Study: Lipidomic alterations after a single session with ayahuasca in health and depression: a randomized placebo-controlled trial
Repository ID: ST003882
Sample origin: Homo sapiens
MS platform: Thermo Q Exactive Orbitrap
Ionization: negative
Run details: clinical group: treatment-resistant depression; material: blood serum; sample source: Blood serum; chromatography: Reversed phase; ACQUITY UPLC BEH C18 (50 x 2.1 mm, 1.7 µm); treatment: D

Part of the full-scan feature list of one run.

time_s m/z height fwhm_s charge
45 330.861 2.1e5 4 -
45 455.138 1.7e5 4 -
45 168.914 1.7e5 3 -
45 387.166 1.4e5 5 -
45 333.028 9.8e4 3 -
45 231.051 9.2e4 3 -
45 341.161 7.9e4 6 -
45 443.243 7.5e4 6 -
46 132.954 4.0e5 5 -
46 243.087 4.0e5 4 -
46 437.145 3.9e5 4 -
46 115.004 3.5e5 5 -
46 260.873 3.5e5 5 -
46 140.986 3.3e5 5 -
46 202.997 3.2e5 5 -
46 129.019 3.0e5 7 -
46 136.892 3.0e5 5 -
46 385.150 2.4e5 4 -
46 383.153 2.4e5 4 -
46 147.030 2.3e5 7 -
46 191.020 2.3e5 4 -
46 133.992 2.1e5 4 -
46 153.019 2.0e5 5 -
46 358.841 2.0e5 3 -
46 567.208 1.9e5 4 -
46 376.790 1.9e5 4 -
46 243.033 1.9e5 4 -
46 355.035 1.7e5 3 -
46 252.915 1.7e5 3 -
46 199.011 1.6e5 4 -
46 159.030 1.5e5 4 -
46 204.994 1.4e5 4 -
46 312.972 1.3e5 4 -
46 146.867 1.2e5 3 -
46 259.082 1.2e5 7 -
46 276.865 1.2e5 3 -
46 197.082 1.2e5 6 -
46 385.169 1.1e5 3 -
46 197.808 1.0e5 4 -
46 112.999 9.7e4 7 -
46 107.050 9.3e4 3 -
46 375.166 7.8e4 9 -
46 236.856 5.0e5 5 -
46 259.028 5.0e5 4 -
46 245.103 4.6e5 4 -
46 188.035 4.2e5 5 -
46 194.046 4.2e5 4 -
46 189.041 4.0e5 5 -
46 192.959 3.7e5 6 -
46 292.818 3.3e5 5 -
46 425.053 3.2e5 7 1
46 150.887 3.1e5 4 -
46 182.032 3.1e5 6 -
46 117.019 2.9e5 6 -
46 274.868 2.8e5 4 -
46 171.832 2.7e5 5 -
46 257.103 2.6e5 5 -
46 182.046 2.6e5 4 -
46 214.874 2.4e5 4 -
46 161.046 2.3e5 6 -
46 231.087 2.1e5 6 -
46 296.850 2.1e5 4 -
46 199.061 1.9e5 3 -
46 229.072 1.8e5 5 -
46 238.891 1.8e5 5 -
46 273.098 1.8e5 6 -
46 485.225 1.7e5 3 -
46 241.072 1.6e5 4 -
46 178.898 1.5e5 5 -
46 259.119 1.5e5 7 -
46 287.114 1.5e5 6 -
46 203.056 1.5e5 4 -
46 162.839 1.4e5 3 -
46 279.918 1.4e5 6 -
46 219.087 1.4e5 7 -
46 235.061 1.4e5 3 -
46 494.705 1.4e5 4 -
46 194.956 1.4e5 5 -
46 203.093 1.4e5 10 -
46 320.829 1.4e5 3 -
46 152.986 1.3e5 4 -
46 124.015 1.3e5 4 -
46 289.130 1.3e5 6 -
46 460.763 1.3e5 4 -
46 224.980 1.3e5 4 -
46 245.067 1.3e5 5 -
46 189.077 1.2e5 6 -
46 227.129 1.2e5 10 -
46 229.108 1.2e5 9 -
46 170.911 1.1e5 3 -
46 143.035 1.0e5 7 -
46 602.695 1.0e5 3 -
46 285.098 1.0e5 6 -
46 271.119 1.0e5 9 -
46 177.040 1.0e5 4 -
46 323.021 1.0e5 7 -
46 214.016 9.8e4 6 -
46 247.082 9.3e4 5 -
46 259.155 8.2e4 33 -
46 238.853 7.8e4 4 -
